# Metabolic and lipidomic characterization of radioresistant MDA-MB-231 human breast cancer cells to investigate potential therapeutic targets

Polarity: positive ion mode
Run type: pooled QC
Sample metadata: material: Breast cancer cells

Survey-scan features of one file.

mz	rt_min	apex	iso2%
746.9	1.55	2.4e4	-
774.5	1.55	1.9e4	-
623.2	1.55	1.7e4	-
781.6	1.55	1.7e4	-
986.5	1.55	1.7e4	-
748.5	1.55	1.7e4	-
763.2	1.55	1.6e4	-
897.0	1.55	1.6e4	-
623.9	1.55	1.5e4	-
825.1	1.55	1.5e4	-
685.4	1.55	1.4e4	-
932.1	1.55	1.4e4	-
1052.6	1.55	1.3e4	-
614.7	1.55	2.0e4	-
533.1	1.55	1.7e4	-
580.4	1.55	1.6e4	-
763.4	1.55	1.5e4	-
600.9	1.55	1.5e4	-
640.3	1.55	1.5e4	-
827.1	1.55	1.3e4	-
580.9	1.55	1.2e4	-
1007.5	1.55	1.1e4	-
814.9	1.55	2.3e4	-
598.0	1.55	2.3e4	-
718.5	1.55	2.3e4	-
1043.0	1.55	2.3e4	-
817.7	1.55	2.2e4	-
790.6	1.55	2.0e4	-
608.1	1.55	1.9e4	-
772.5	1.55	1.7e4	-
687.1	1.55	1.6e4	-
1038.8	1.55	1.5e4	-
685.7	1.55	1.5e4	-
1028.1	1.55	1.4e4	-
693.2	1.55	1.2e4	-
625.0	1.55	2.2e4	-
783.6	1.55	2.1e4	-
834.6	1.55	1.6e4	-
632.8	1.55	1.6e4	-
718.2	1.55	1.5e4	-
1169.0	1.55	1.4e4	-
642.0	1.55	1.4e4	-
597.0	1.55	1.4e4	-
1086.4	1.55	1.3e4	-
585.1	1.56	2.4e4	-
1014.2	1.56	2.4e4	-
1168.4	1.56	1.9e4	-
835.1	1.56	1.8e4	-
782.1	1.56	1.4e4	-
984.5	1.56	1.4e4	-
523.2	1.56	1.3e4	-
776.7	1.56	1.3e4	-
1100.2	1.56	1.3e4	-
1130.8	1.56	1.1e4	-
959.5	1.56	1.1e4	-
606.8	1.56	1.9e4	-
1038.0	1.56	1.6e4	-
642.9	1.56	1.5e4	-
792.6	1.56	1.4e4	-
1042.3	1.56	1.3e4	-
1040.1	1.56	1.2e4	-
1170.6	1.56	1.2e4	-
812.2	1.56	1.8e4	-
811.6	1.56	1.8e4	-
894.6	1.56	1.5e4	-
987.1	1.56	1.3e4	-
1070.7	1.56	1.3e4	-
684.8	1.56	1.3e4	-
798.3	1.56	2.0e4	-
744.5	1.56	1.6e4	-
509.0	1.56	1.6e4	-
825.8	1.56	1.6e4	-
775.6	1.56	1.5e4	-
564.8	1.56	1.4e4	-
1032.5	1.56	1.2e4	-
734.1	1.56	2.0e4	-
824.2	1.56	1.8e4	-
522.9	1.56	1.7e4	-
706.9	1.56	1.4e4	-
1041.9	1.56	1.4e4	-
657.3	1.56	1.4e4	-
783.9	1.56	1.4e4	-
757.8	1.57	2.3e4	-
612.8	1.57	2.2e4	-
720.0	1.57	1.9e4	-
792.5	1.57	1.7e4	-
795.4	1.57	1.7e4	-
1155.7	1.57	1.4e4	-
791.3	1.57	1.3e4	-
1042.4	1.57	1.2e4	-
561.2	1.57	1.1e4	-
690.4	1.57	1.1e4	-
551.2	1.57	1.1e4	-
747.5	1.57	2.2e4	-
896.2	1.57	2.2e4	-
607.8	1.57	1.9e4	-
943.9	1.57	1.8e4	-
564.2	1.57	1.8e4	-
705.4	1.57	1.2e4	-
629.0	1.57	1.1e4	-
1023.8	1.57	1.1e4	-
679.9	1.57	1.1e4	-
1044.0	1.57	1.1e4	-
642.7	1.57	1.6e4	-
744.6	1.57	1.5e4	-
770.5	1.57	1.5e4	-
596.7	1.57	1.5e4	-
794.2	1.57	1.4e4	-
945.5	1.57	1.4e4	-
1025.9	1.57	1.2e4	-
1031.1	1.57	1.1e4	-
1035.5	1.57	2.3e4	-
687.1	1.57	2.0e4	-
641.4	1.57	1.8e4	-
686.1	1.57	1.8e4	-
773.2	1.57	1.6e4	-
1057.9	1.57	1.2e4	-
763.8	1.57	1.1e4	-
1087.0	1.57	1.1e4	-
847.0	1.57	1.1e4	-
663.0	1.57	1.1e4	-
724.3	1.57	1.1e4	-
704.5	1.57	2.2e4	-
1034.9	1.57	2.1e4	-
985.1	1.57	2.1e4	-
768.5	1.57	1.9e4	-
773.5	1.57	1.7e4	-
1169.5	1.57	1.6e4	-
718.7	1.57	1.5e4	-
586.3	1.57	1.4e4	-
778.1	1.57	1.4e4	-
689.2	1.57	1.3e4	-
676.3	1.57	1.3e4	-
944.7	1.57	1.2e4	-
692.5	1.57	1.2e4	-
631.1	1.57	1.1e4	-
834.4	1.58	2.3e4	-
733.1	1.58	1.9e4	-
615.2	1.58	1.9e4	-
531.8	1.58	1.8e4	-
750.2	1.58	1.8e4	-
692.8	1.58	1.6e4	-
1055.7	1.58	1.5e4	-
813.5	1.58	1.5e4	-
1157.0	1.58	1.5e4	-
830.8	1.58	1.4e4	-
770.4	1.58	1.1e4	-
629.7	1.58	1.1e4	-
833.5	1.58	2.2e4	-
797.0	1.58	1.9e4	-
607.5	1.58	1.8e4	-
809.3	1.58	1.7e4	-
625.3	1.58	1.7e4	-
575.1	1.58	1.4e4	-
1072.2	1.58	1.3e4	-
730.5	1.58	1.2e4	-
1038.1	1.58	1.1e4	-
828.6	1.58	1.1e4	-
834.8	1.58	1.8e4	-
834.1	1.58	1.6e4	-
777.1	1.58	1.6e4	-
810.1	1.58	1.5e4	-
829.4	1.58	1.4e4	-
844.1	1.58	1.4e4	-
1068.9	1.58	1.2e4	-
606.4	1.58	1.1e4	-
613.1	1.58	2.2e4	-
579.7	1.58	1.8e4	-
1033.4	1.58	1.7e4	-
642.0	1.58	1.6e4	-
640.3	1.58	1.5e4	-
1026.6	1.58	1.3e4	-
1070.4	1.58	1.3e4	-
1097.7	1.58	1.1e4	-
707.5	1.58	1.7e4	-
624.4	1.58	1.7e4	-
597.9	1.58	1.4e4	-
1008.6	1.58	1.4e4	-
1072.5	1.58	1.4e4	-
631.2	1.58	1.3e4	-
984.0	1.58	1.3e4	-
657.0	1.58	1.2e4	-
615.6	1.58	1.1e4	-
833.1	1.59	2.2e4	-
1041.1	1.59	1.5e4	-
744.2	1.59	1.3e4	-
675.9	1.59	1.3e4	-
684.7	1.59	1.5e4	-
776.3	1.59	1.5e4	-
1056.0	1.59	1.5e4	-
1043.7	1.59	1.4e4	-
1039.2	1.59	1.4e4	-
580.4	1.59	1.4e4	-
826.6	1.59	1.3e4	-
805.9	1.59	1.3e4	-
1066.3	1.59	1.1e4	-
840.6	1.59	1.1e4	-
585.0	1.59	2.4e4	-
772.7	1.59	2.2e4	-
599.0	1.59	1.7e4	-
